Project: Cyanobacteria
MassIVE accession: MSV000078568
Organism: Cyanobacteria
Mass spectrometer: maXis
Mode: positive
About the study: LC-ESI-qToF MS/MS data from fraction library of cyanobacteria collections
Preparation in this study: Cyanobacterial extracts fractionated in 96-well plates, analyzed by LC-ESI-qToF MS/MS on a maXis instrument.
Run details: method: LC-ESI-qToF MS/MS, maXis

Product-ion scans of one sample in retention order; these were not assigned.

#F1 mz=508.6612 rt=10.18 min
# m/z	INTENSITY
215.8710	100.0
336.2195	92.1
329.2450	88.2
467.4529	88.2
506.5770	88.2
444.8266	86.2
113.1308	84.3
226.9452	84.3
306.8954	84.3
271.3161	80.4
505.4586	80.4
371.1714	78.5
282.3200	72.6
466.7474	72.6
414.7726	70.6
474.3030	70.6
338.8524	68.6
506.3404	66.7

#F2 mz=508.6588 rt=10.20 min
# m/z	INTENSITY
226.9496	100.0
306.8942	52.4
508.6633	38.0
158.9602	35.1
441.2982	29.3
341.1169	28.8
346.7905	26.9
395.2125	25.5
414.7824	25.0
505.5418	24.5
373.8298	23.5
371.1566	22.6
506.4571	22.6
455.8933	22.1
506.5667	22.1
499.3556	21.6
273.1618	21.2
443.4592	21.2
457.8376	21.2
443.9036	20.7
466.0941	20.7
476.1863	20.7
354.8355	20.2
453.7835	20.2
316.7896	19.7
482.1029	19.7
506.5266	19.7
266.1056	19.2

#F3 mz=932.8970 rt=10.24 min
# m/z	INTENSITY
579.2590	100.0
534.2617	87.3
503.2443	57.3
638.2668	50.9
580.2599	45.2
504.2490	30.8
465.2245	28.8
476.2565	21.8
535.2682	19.7
667.2763	19.1
551.2625	18.2
551.2254	17.3
607.2560	16.3
552.2401	15.9
553.2289	15.0
493.2205	13.5
507.2692	13.3
448.2246	12.4
461.2300	12.4
639.2778	11.8
537.2457	11.7
625.2660	11.7
521.2590	10.3
477.2639	10.2
226.9468	9.9
606.2440	9.9
505.2539	9.4
814.5294	9.3

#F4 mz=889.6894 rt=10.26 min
# m/z	INTENSITY
611.2468	100.0
551.2271	57.7
612.2518	56.3
610.2402	49.0
552.2315	20.3
226.9501	9.1
362.9242	6.5
804.7012	4.8
578.2114	4.7
524.1914	4.1
579.2275	4.0
613.2560	4.0

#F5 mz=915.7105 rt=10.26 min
# m/z	INTENSITY
557.2153	100.0
853.5261	52.7
494.5638	41.8
912.5272	33.1
558.2208	31.8
516.2559	30.1
441.2982	28.0
913.5441	26.4
545.2502	26.0
854.5279	25.5
856.5606	24.7
855.5336	24.3
534.2169	23.8
911.5346	23.4
553.2543	23.0
495.3036	21.8
591.2646	21.3
644.6927	21.3
874.8005	21.3
158.9617	20.9
226.9549	20.9
563.2925	20.9
216.1023	20.5
564.3040	20.5
563.3303	19.7
777.2447	19.7
782.8148	19.7
535.2259	19.2

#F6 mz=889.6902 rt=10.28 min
# m/z	INTENSITY
611.2481	100.0
551.2292	42.7
612.2545	27.9
610.2422	18.1
552.2296	16.4
553.2270	10.2
614.2623	7.8
613.2550	5.4
226.9511	4.6

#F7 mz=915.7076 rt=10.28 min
# m/z	INTENSITY
226.9482	100.0
853.5265	54.9
854.5475	38.3
495.2890	35.6
912.5305	35.2
441.2929	33.2
522.6036	33.2
558.2245	25.8
911.5349	23.4
494.5623	22.4
855.5332	21.4
362.9130	20.7
866.5306	19.3
378.9085	18.6
577.8897	18.6
634.2449	18.6
557.2134	17.6
363.9261	16.9
840.8751	16.9
512.2127	16.6
581.2324	16.3
677.1799	15.9
869.6939	15.6
249.1759	15.3
519.2602	15.3
620.2914	15.3
306.8925	14.9
597.8102	14.9

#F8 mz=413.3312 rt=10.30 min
# m/z	INTENSITY
411.4684	100.0
411.3027	80.2
410.4709	64.0
301.1415	40.7
295.2469	21.3
314.3361	18.2
189.7948	17.8
199.0013	17.0
347.1802	17.0
229.0359	16.6
234.1915	16.6
394.8134	16.6
217.9468	16.2
364.9362	16.2
384.3204	16.2
109.0965	15.8
323.8253	15.8
329.6573	15.8
385.2379	15.8
409.3365	15.8
276.9352	15.4
351.0703	15.4
207.0984	14.6
302.1456	14.6
345.9019	14.6
189.0106	14.2
244.8835	14.2
371.1598	14.2

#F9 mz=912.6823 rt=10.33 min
# m/z	INTENSITY
557.2168	100.0
226.9543	93.6
633.2328	58.1
855.5063	52.9
438.5199	45.8
522.6008	43.2
634.2382	41.9
909.6561	39.4
638.1862	38.7
242.9224	36.1
559.2139	36.1
262.1792	35.5
611.2831	35.5
337.1993	34.8
362.9109	32.9
494.5645	32.3
672.7845	32.3
495.5764	29.7
538.9182	29.7
535.2833	29.0
146.1154	28.4
431.9012	28.4
910.6841	28.4
667.0970	27.8
311.1370	27.1
394.3000	27.1
495.2965	27.1
910.9285	27.1

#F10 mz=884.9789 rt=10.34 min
# m/z	INTENSITY
611.2491	100.0
551.2302	62.9
610.2380	38.2
612.2554	38.0
494.5634	25.2
226.9480	19.2
466.5309	14.5
566.8923	12.4
495.5655	11.5
467.5381	9.8
141.0167	8.4
552.2290	8.4
440.1261	8.3
660.8091	8.3
442.8655	8.1
320.8625	8.0
609.2769	8.0
638.8350	8.0
706.8614	8.0
472.4985	7.5
572.0195	7.5
552.1846	7.4
461.9109	7.1
235.1402	6.9
479.3592	6.9
520.2126	6.8
551.2886	6.8
552.2939	6.8

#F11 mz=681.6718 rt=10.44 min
# m/z	INTENSITY
226.9477	100.0
495.2596	94.1
678.4415	91.2
158.9635	83.8
231.9271	73.5
354.6662	70.6
111.0801	67.7
560.3945	66.2
362.9252	64.7
147.1246	63.2
263.1237	63.2
303.8862	63.2
679.5929	63.2
297.8205	60.3
409.1582	60.3
422.4582	60.3
424.4938	58.8
467.5555	58.8
678.5659	58.8
320.8608	57.4
329.2482	57.4
388.8590	57.4
431.7503	55.9
447.9000	55.9
678.6229	55.9
425.3226	54.4
466.5275	54.4
596.0229	54.4

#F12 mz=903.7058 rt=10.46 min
# m/z	INTENSITY
226.9495	100.0
575.2656	86.0
515.2422	53.3
661.3021	47.8
662.3021	45.1
591.2522	37.7
607.2806	37.4
885.5442	37.4
625.2690	36.2
362.9237	34.2
473.2274	29.6
702.8583	29.2
498.9060	28.4
575.4471	27.6
576.2664	27.2
459.2111	26.9
566.8745	26.9
592.2562	25.7
521.2435	24.5
635.2879	24.5
531.2381	23.3
548.2720	23.3
184.8878	22.6
304.3352	22.2
771.8545	21.8
416.8656	21.4
610.2664	21.4
663.3246	21.0

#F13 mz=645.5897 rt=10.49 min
# m/z	INTENSITY
442.8677	100.0
158.9628	72.6
430.9146	65.2
226.9509	58.5
239.9316	41.5
320.8631	34.8
444.8586	33.3
288.9171	32.6
643.9106	31.9
570.8486	31.1
643.5291	31.1
243.9439	30.4
533.1161	29.6
581.4596	29.6
250.1444	28.9
362.9225	28.9
370.3329	28.9
250.1664	28.2
346.7838	28.2
578.9761	28.2
352.8369	27.4
498.9208	27.4
611.5927	26.7
301.2733	25.9
611.9227	25.9
365.3065	24.5
184.8837	18.5

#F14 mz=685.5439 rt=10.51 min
# m/z	INTENSITY
683.5727	100.0
682.5685	42.6
681.5638	40.6
414.7758	28.7
456.9027	26.7
586.2121	26.7
226.9527	24.8
379.9053	24.8
557.4893	24.3
158.9640	23.8
519.9362	23.8
430.9217	23.3
616.4930	23.3
237.1468	22.3
465.1981	22.3
612.7164	21.8
682.4948	21.8
350.3443	21.3
542.8209	20.3
683.7108	20.3
413.2813	19.8
413.3258	19.8
492.8757	19.8
643.4722	19.8
263.1230	19.3
441.2922	19.3
227.1307	18.8
320.8564	18.8

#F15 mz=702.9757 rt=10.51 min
# m/z	INTENSITY
226.9503	100.0
430.9103	39.0
362.9243	30.2
158.9613	22.8
566.8931	21.5
466.5229	18.9
498.9003	18.6
701.3994	17.5
701.4302	16.4
431.9162	11.5
634.8661	10.9
698.4834	9.7
140.9625	9.1
294.8616	9.1
382.8361	8.7
499.9390	8.7
230.9321	8.4
667.5551	8.4
425.1319	8.2
498.8415	8.2
153.8790	7.8
294.9334	7.8
320.8707	7.8
348.7776	7.8
635.8857	7.8
418.0657	7.6
551.3124	7.6
289.1713	7.3

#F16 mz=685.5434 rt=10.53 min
# m/z	INTENSITY
682.5690	100.0
681.5583	67.1
683.5721	67.1
362.9217	47.8
226.9514	46.9
615.4887	40.8
158.9672	33.3
683.4274	30.3
227.9577	28.5
434.9058	28.5
263.1328	25.0
621.7363	25.0
508.8180	24.6
617.4984	24.6
599.7446	24.1
616.4938	24.1
588.5133	22.4
573.1489	21.9
553.3989	21.5
475.8321	20.6
554.7858	20.6
441.3133	20.2
442.8701	20.2
236.1977	19.7
313.9418	19.7
378.9073	19.7
412.8567	19.7
436.3349	19.7

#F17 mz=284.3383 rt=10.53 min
# m/z	INTENSITY
278.0434	100.0
266.2917	97.6
88.9686	90.7
210.8914	83.7
266.1813	83.7
243.8809	67.4

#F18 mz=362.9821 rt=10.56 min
# m/z	INTENSITY
226.9496	100.0
158.9624	90.1
227.9545	19.3
360.2336	14.4
361.1485	11.5
361.3171	9.9
360.3190	9.8
361.2342	8.9
252.8709	5.6
297.2302	5.6
295.0836	5.5
227.7540	5.2
300.9512	5.2
95.8630	5.1
228.9451	5.1
360.1225	5.1
361.1908	4.9
90.9760	4.8
132.0860	4.8
263.1234	4.8
286.3033	4.7
296.9763	4.7
322.2470	4.7
329.1978	4.7
159.9694	4.6
224.9273	4.6
240.2609	4.6
320.7409	4.6

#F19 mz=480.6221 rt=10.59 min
# m/z	INTENSITY
436.9950	100.0
257.2742	87.7
403.0545	84.2
282.1332	82.4
439.3115	78.9
442.2973	72.0
242.9220	68.4
228.2354	64.9
338.3511	64.9
242.2803	63.2
477.2603	63.2
256.2598	61.4
270.3207	61.4
301.2074	61.4
441.3077	43.9

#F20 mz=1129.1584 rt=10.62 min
# m/z	INTENSITY
466.5330	100.0
467.5353	20.8
307.9047	15.5
226.9516	14.8
430.9140	14.2
468.5443	14.0
362.9419	12.2
604.6279	11.5
991.6662	11.3
444.8697	10.7
819.7233	10.6
425.2011	9.8
1059.3553	9.3
1084.1488	9.1
928.7332	8.9
1047.2561	8.9
1065.1354	8.9
507.2155	8.6
918.2268	8.6
431.9174	8.4
601.2410	8.4
708.5236	8.4
632.4564	8.0
947.9265	8.0
227.9530	7.8
597.8538	7.8
610.7465	7.8
702.8502	7.8

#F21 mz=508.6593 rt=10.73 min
# m/z	INTENSITY
306.9601	100.0
227.0026	95.2
506.6905	51.4
441.4015	44.5
442.9882	42.5
305.9950	41.1
505.4869	37.0
159.0006	33.6
237.0417	33.6
303.9717	33.6
318.8726	32.9
373.8292	32.9
137.0907	32.2
436.7606	32.2
100.9337	31.5
492.6591	31.5
506.0932	30.8
283.8699	30.1
329.3187	30.1
353.9107	30.1
372.3873	30.1
420.9232	30.1
216.9549	29.5
262.9299	29.5
474.9313	29.5
500.0344	29.5
186.9333	28.8
369.8945	28.8

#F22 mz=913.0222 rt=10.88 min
# m/z	INTENSITY
494.5650	100.0
495.5675	33.4
557.2128	25.4
558.2174	17.3
226.9489	15.7
232.8968	8.7
853.5137	8.3
470.8183	7.4
569.9759	7.0
496.5726	6.6
391.0354	6.4
229.0821	6.2
385.9354	6.2
158.9629	6.0
249.1452	6.0
250.1201	6.0
295.1699	6.0
408.7506	6.0
577.2859	6.0
250.1547	5.9
637.2750	5.9
557.0299	5.8
565.2726	5.8
812.8167	5.8
301.0879	5.6
362.9245	5.6
578.4274	5.6
855.5595	5.6

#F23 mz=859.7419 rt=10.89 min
# m/z	INTENSITY
441.4015	100.0
442.4037	49.3
227.0070	20.7
443.4121	18.3
295.0087	8.8
810.9790	8.3
320.9405	8.1
159.0019	8.0
660.9640	8.0
796.9623	7.7
440.4073	7.2
571.2859	6.8
726.9716	6.7
388.9581	6.5
764.1527	6.5
536.4304	6.4
568.0266	6.1
379.1043	6.0
567.0212	5.9
717.4492	5.9
735.1797	5.9
500.4562	5.7
350.9166	5.6
574.0393	5.6
612.0011	5.5
407.4678	5.3
445.4136	5.3
524.9294	5.3

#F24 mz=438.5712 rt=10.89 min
# m/z	INTENSITY
138.1331	100.0
385.1241	94.7
185.9326	77.2
186.9546	70.2
315.2316	68.4
436.4809	66.7
186.0222	63.1
242.9746	61.4

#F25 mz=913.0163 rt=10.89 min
# m/z	INTENSITY
494.6830	100.0
495.6857	43.8
496.6863	13.7
853.7393	10.7
557.3383	9.9
441.3979	7.9
227.0057	6.6
830.6088	6.1
360.0782	5.3
854.7300	5.3
909.8592	5.3
550.3558	5.2
494.0198	5.0
250.0095	4.9
522.7213	4.9
564.5117	4.9
641.0129	4.9
564.3746	4.8
611.3906	4.8
159.0020	4.7
661.5361	4.7
297.0110	4.6
497.6981	4.6
686.6169	4.6
855.7206	4.4
448.0138	4.3
229.0070	4.2
313.2519	4.2

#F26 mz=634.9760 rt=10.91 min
# m/z	INTENSITY
227.0587	100.0
431.1194	92.5
363.0992	87.6
159.0378	20.4
295.0788	13.4
569.6484	10.7
364.1049	9.9
567.1578	9.9
499.1457	9.5
631.7497	7.4
135.1237	6.7
632.7549	6.4
563.7263	6.2
432.1156	6.1
487.8310	6.0
161.8657	5.9
263.3094	5.8
362.1593	5.7
456.6845	5.6
492.0306	5.3
499.0659	5.3
501.1404	5.3
542.0760	5.3
330.3848	5.2
335.1169	5.1
516.7142	5.1
296.1263	5.0
557.1138	5.0

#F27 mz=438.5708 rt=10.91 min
# m/z	INTENSITY
371.3392	100.0
345.3475	75.0
385.9523	75.0
305.3130	66.2
175.0230	64.7
412.9179	64.7
296.2976	63.2
297.2957	63.2
223.1768	61.7
306.9188	58.8
277.7689	55.9
235.1559	52.9
184.9744	51.5
372.0194	51.5

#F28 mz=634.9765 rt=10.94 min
# m/z	INTENSITY
431.1231	100.0
363.1001	86.4
227.0598	85.4
499.1431	26.7
159.0402	23.6
432.1287	10.3
364.1078	9.2
295.0809	7.9
568.1646	7.4
500.1439	6.5
631.8610	6.2
570.6467	6.1
569.6521	5.9
567.1596	5.7
228.0903	5.3
164.1050	4.9
172.1743	4.9
349.8873	4.9
500.4037	4.9
492.4592	4.8
213.2053	4.8
215.2243	4.8
473.0989	4.7
520.4728	4.7
184.9744	4.6
159.0739	4.5
433.1265	4.5
573.0865	4.4

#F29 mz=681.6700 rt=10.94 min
# m/z	INTENSITY
615.7884	100.0
616.7947	56.3
495.5071	51.8
227.0578	44.2
263.2479	39.2
679.7975	35.7
677.8127	33.7
159.0405	32.7
679.8863	32.7
474.9542	25.6
535.8366	25.6
663.7781	25.6
347.3372	25.1
489.3670	23.6
619.0303	23.1
512.4330	22.6
147.1600	21.1
371.3440	21.1
677.4292	21.1
660.8312	20.6
664.7872	20.6
679.9291	20.6
338.1968	20.1
611.0121	20.1
673.6776	20.1
468.0417	19.1
635.1572	19.1
678.7781	19.1

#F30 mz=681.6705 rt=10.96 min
# m/z	INTENSITY
615.7896	100.0
616.7964	51.7
227.0589	35.5
263.2526	33.4
617.8000	19.7
663.7684	18.4
363.0972	13.8
264.2563	13.1
389.0334	11.3
252.9998	10.8
611.7444	10.6
614.6827	10.3
616.8549	9.3
665.7931	9.3
637.7712	9.1
679.8530	9.0
431.1225	8.7
480.9859	8.2
498.3741	8.0
569.6400	8.0
615.9618	8.0
679.2116	7.8
386.9301	7.7
474.1553	7.7
678.7764	7.7
619.0291	7.2
664.7769	7.2
677.7784	7.2

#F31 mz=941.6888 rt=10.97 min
# m/z	INTENSITY
522.8447	100.0
227.0587	31.4
523.8481	21.8
567.1686	12.7
159.0359	11.4
937.9966	9.9
295.0784	9.8
538.5101	9.7
363.1024	9.0
553.4818	8.1
279.2869	7.3
466.1132	7.3
494.4701	7.3
652.8041	6.9
582.5178	6.8
211.1228	6.7
457.0837	6.7
463.3064	6.7
503.4863	6.7
629.5298	6.5
635.1721	6.5
718.3846	6.4
574.5018	6.3
580.5512	6.3
856.0516	6.3
192.1142	6.1
627.5284	6.1
825.1829	6.1

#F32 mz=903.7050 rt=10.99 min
# m/z	INTENSITY
520.4932	100.0
227.0610	95.5
886.9805	64.2
575.5297	54.2
460.4414	53.3
159.0418	50.9
885.9766	47.6
606.5706	43.1
591.5468	37.4
549.5126	35.8
593.5498	34.3
771.2167	33.7
609.5586	33.4
635.1863	32.2
703.6863	32.2
519.4841	29.8
431.1157	29.5
532.4955	28.6
690.6645	27.7
703.2028	27.7
363.0989	25.3
441.5196	24.7
516.4809	24.7
548.5411	24.7
576.5367	23.5
636.6081	23.5
499.1456	23.2
563.5151	23.2

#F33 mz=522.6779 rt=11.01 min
# m/z	INTENSITY
520.8320	100.0
321.0187	61.2
184.9799	57.1
217.0235	51.0
389.0431	42.9
203.8906	40.8
275.2100	34.0
506.7613	33.3
124.8412	32.7
489.5520	31.3
184.9988	30.6
380.3835	30.6
422.4102	30.6
204.0214	28.6
521.0635	27.9
285.0495	27.2
445.0805	27.2
459.0745	26.5
519.7283	26.5
152.8288	25.9
161.1346	25.2
185.0313	24.5
258.3067	24.5
438.6983	24.5
456.4506	24.5
496.8428	24.5
453.3848	23.8
520.0803	22.5

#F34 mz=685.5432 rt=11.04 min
# m/z	INTENSITY
682.8939	100.0
615.7896	93.2
616.7962	51.3
681.8909	42.9
617.7935	42.2
683.8947	38.0
227.0615	19.9
627.4195	14.4
598.5515	13.3
600.5599	13.3
577.4171	13.1
515.9948	12.6
264.2535	12.0
619.7796	11.3
159.0312	11.0
211.0797	10.5
245.0456	10.5
618.8040	10.5
683.9944	10.5
552.5836	9.9
682.9711	9.9
263.2383	9.7
398.2239	9.7
431.7122	9.7
389.0325	9.4
363.1030	9.2
416.3352	9.2
646.2595	9.2

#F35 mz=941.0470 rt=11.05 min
# m/z	INTENSITY
522.8475	100.0
227.0576	61.1
523.8507	44.3
937.0024	38.3
939.0036	34.3
938.0130	32.2
580.5544	26.0
639.5800	21.6
635.1855	20.8
771.2305	17.5
703.2044	17.3
535.5165	16.4
159.0374	16.0
579.5375	13.9
629.5317	13.9
508.5328	13.7
537.5164	13.3
567.1565	13.3
586.5056	11.9
431.1226	11.6
466.4492	11.0
503.4734	11.0
477.5047	10.8
566.5296	10.8
465.4595	10.6
229.0594	10.4
363.1078	10.4
457.5143	10.2

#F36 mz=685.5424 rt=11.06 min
# m/z	INTENSITY
615.7898	100.0
616.7928	58.3
682.8906	50.2
681.8901	31.0
683.8955	21.4
227.0586	19.4
617.7994	16.4
264.2540	11.3
650.7249	7.7
683.7614	7.3
521.1031	5.8
206.1964	4.9
619.9058	4.9
624.3502	4.9
244.0613	4.7
263.2484	4.7
267.2551	4.7
258.2357	4.6
243.0403	4.4
549.5540	4.4
571.1375	4.4
683.8211	4.4
493.7091	4.3
617.9048	4.3
658.6971	4.3
681.5169	4.3
281.0829	4.2
315.2436	4.1

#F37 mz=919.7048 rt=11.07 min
# m/z	INTENSITY
227.0615	100.0
441.5096	84.0
918.0042	59.1
563.5336	52.6
579.5682	39.0
853.9496	36.5
902.9793	36.1
503.4856	35.4
497.8139	34.3
916.9962	34.3
491.4821	33.9
431.1263	32.5
591.5427	32.1
578.5710	31.7
609.5559	31.4
519.5331	30.7
498.8183	30.3
496.8175	29.6
564.5436	29.2
715.1701	29.2
364.1068	28.5
243.0412	28.1
622.5792	27.7
635.1843	27.7
580.5507	27.4
535.4863	27.0
624.5618	27.0
901.9683	26.3

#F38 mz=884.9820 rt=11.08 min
# m/z	INTENSITY
466.7548	100.0
611.5393	52.8
295.0771	45.7
227.0572	44.6
467.7594	29.9
159.0390	26.5
609.5671	21.1
608.5595	17.9
494.7979	13.7
552.4933	13.3
551.4905	12.8
881.9911	12.4
252.7907	12.2
612.5412	11.8
610.5264	11.0
882.0306	10.9
60.9387	10.3
373.0485	9.7
405.8676	9.0
238.0923	8.8
296.0845	8.8
140.1566	8.6
363.0990	8.6
244.0488	8.4
273.3135	8.4
611.6456	8.4
215.1569	8.0
548.5464	8.0

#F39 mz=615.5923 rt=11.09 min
# m/z	INTENSITY
227.0592	100.0
613.7374	57.0
596.8231	43.7
159.0387	41.8
512.5811	36.7
590.3766	36.7
505.0586	35.5
441.5001	34.8
549.7386	34.2
547.2607	31.7
474.0471	31.0
578.1488	31.0
609.7225	31.0
195.0978	30.4
613.6790	29.8
125.0858	28.5
613.3856	28.5
73.9223	27.9
575.4377	27.9
608.1505	27.9
610.3224	27.9
613.6384	27.9
197.1806	27.2
431.1251	27.2
581.1158	27.2
613.8242	27.2
285.6848	26.6
353.9839	26.6

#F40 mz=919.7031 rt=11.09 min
# m/z	INTENSITY
441.5049	100.0
535.5228	88.0
563.5337	78.0
477.4869	76.5
506.5110	70.3
918.0148	69.3
902.9727	68.4
604.5605	55.0
363.0957	53.1
591.5389	50.7
519.5266	47.8
622.5768	46.4
651.5978	46.4
623.5831	45.0
492.4861	43.5
876.0013	43.5
605.5649	42.6
476.4830	41.6
545.5272	41.6
159.0399	41.2
593.5752	41.2
579.5695	40.7
327.0294	39.7
504.4854	37.8
536.4977	36.4
578.5679	34.9
917.0063	31.6
565.5107	30.6

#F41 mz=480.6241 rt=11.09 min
# m/z	INTENSITY
441.5081	100.0
442.5149	43.5
443.5156	8.9
212.2497	7.7
478.7498	6.9
441.0108	6.5
142.0273	6.3
238.2185	6.3
413.4759	6.1
421.9719	6.1
333.8312	5.2
442.7895	5.1
466.5090	5.1
305.6920	4.9
402.7256	4.9
440.8102	4.9
223.1974	4.8
227.0628	4.8
280.1095	4.8

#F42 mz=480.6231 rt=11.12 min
# m/z	INTENSITY
441.5098	100.0
442.5145	20.8
386.9348	4.7
212.1079	4.6
276.0596	4.6
455.8767	4.6
203.1352	4.4
176.0360	4.2
465.7576	4.2

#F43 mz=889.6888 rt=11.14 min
# m/z	INTENSITY
227.0574	100.0
611.5443	70.5
551.4943	53.7
887.9895	51.9
610.5316	44.3
295.0799	43.9
612.5438	42.8
613.5529	35.4
159.0402	32.7
467.7635	32.2
552.4964	30.1
441.5058	25.1
610.5806	22.1
616.8279	21.5
550.5115	18.9
553.5121	18.0
466.7640	16.8
566.5350	16.5
609.5773	16.2
456.5143	15.3
608.5555	14.8
478.4054	14.5
257.1114	13.6
533.5151	13.6
171.2091	13.3
184.9771	13.3
336.4010	13.3
567.5284	13.3

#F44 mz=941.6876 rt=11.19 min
# m/z	INTENSITY
585.5278	100.0
522.8492	77.0
523.8494	62.1
527.4927	53.2
558.4861	52.9
938.0079	50.2
559.5021	45.2
643.5605	42.9
924.9858	42.9
514.4789	41.0
673.5869	38.7
644.5713	38.3
551.5026	37.9
537.4861	37.2
227.0604	34.9
891.9304	34.5
498.4736	33.7
939.0290	32.9
571.5095	32.2
511.4448	31.8
628.5594	31.0
500.4514	30.6
586.5276	30.3
661.6043	29.9
544.4572	29.5
626.5544	29.5
923.9774	28.7
854.9501	28.0

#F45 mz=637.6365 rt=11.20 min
# m/z	INTENSITY
363.0998	100.0
227.0590	70.2
431.1196	67.4
569.6442	54.9
159.0406	33.0
228.0662	29.8
568.1815	27.4
600.6578	25.6
170.8446	24.6
90.9661	22.8
295.0721	22.8
441.5175	22.8
499.1382	22.3
525.5358	22.3
570.6609	21.4
235.2445	20.9
432.1231	20.5
485.7053	20.5
160.0393	19.5
437.3524	19.5
217.0305	19.1
364.1006	19.1
437.3857	19.1
501.1389	19.1
137.9104	18.1
495.1358	18.1
635.6300	18.1
229.0716	17.7

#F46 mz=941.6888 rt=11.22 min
# m/z	INTENSITY
522.8434	100.0
923.9725	86.7
585.5320	58.8
558.4864	56.8
523.8458	49.8
557.4866	44.0
227.0608	42.7
500.4520	42.5
627.5626	40.0
537.4828	37.7
673.5885	36.2
643.5527	35.4
499.4511	34.2
497.4391	31.4
543.4603	28.1
626.5471	27.6
865.9471	27.4
568.5119	27.1
511.4580	26.6
550.4992	26.6
586.5352	26.4
553.4825	25.9
569.5112	24.4
864.9219	23.9
498.4456	23.4
524.8457	23.4
526.4819	23.1
559.4914	22.9

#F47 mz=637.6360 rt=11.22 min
# m/z	INTENSITY
227.0594	100.0
159.0389	66.3
431.1206	46.9
363.1015	24.5
569.6500	21.8
228.0693	18.0
295.0790	16.7
570.6542	15.3
634.7316	15.3
301.3119	15.0
499.1398	13.9
229.0655	13.6
364.1095	13.3
369.3479	13.3
121.1583	12.9
454.8698	12.9
634.8723	12.9
434.1275	12.6
333.9845	12.2
337.0861	12.2
635.8375	12.2
547.3640	11.9
634.7744	9.5
433.1209	8.2

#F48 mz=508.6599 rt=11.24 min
# m/z	INTENSITY
441.5092	100.0
506.8041	30.2
442.5152	22.2
351.8637	14.9
442.3293	14.9
318.9419	14.6
441.4630	13.9
439.3573	13.6
227.0473	13.2
381.9771	12.9
454.0042	12.9
271.0085	12.6
471.5628	12.6
352.9588	12.3
268.2689	11.9
438.4438	11.9
443.5277	11.9
490.0366	11.9
506.5774	11.9
273.9300	11.6
469.5499	10.9

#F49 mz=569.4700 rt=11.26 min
# m/z	INTENSITY
227.0588	100.0
363.0998	57.5
431.1187	40.9
295.0796	11.7
228.0631	9.7
159.0395	9.3
364.1059	9.1
566.8732	6.6
433.1215	6.4
219.0264	6.2
533.5989	5.7
296.0793	5.6
312.0849	5.6
345.2919	5.5
380.8610	5.5
118.1487	5.2
457.4728	5.2
305.1947	4.9
529.6924	4.9
361.8297	4.8
308.1582	4.6
461.4918	4.6
562.0352	4.6
160.0395	4.5
515.0139	4.5
168.1618	4.4
299.1040	4.4
337.0768	4.4

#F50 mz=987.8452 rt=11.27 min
# m/z	INTENSITY
441.5088	100.0
569.6540	51.2
570.6566	28.6
442.5110	27.0
571.6598	8.0
443.5093	7.5
438.7149	5.7
227.0607	5.2

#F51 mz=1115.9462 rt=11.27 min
# m/z	INTENSITY
569.6533	100.0
570.6567	63.1
571.6636	11.9
457.4694	10.8
227.0569	7.0
458.4804	7.0
431.1146	5.6
201.0463	5.1
459.4753	4.3
944.0101	4.0
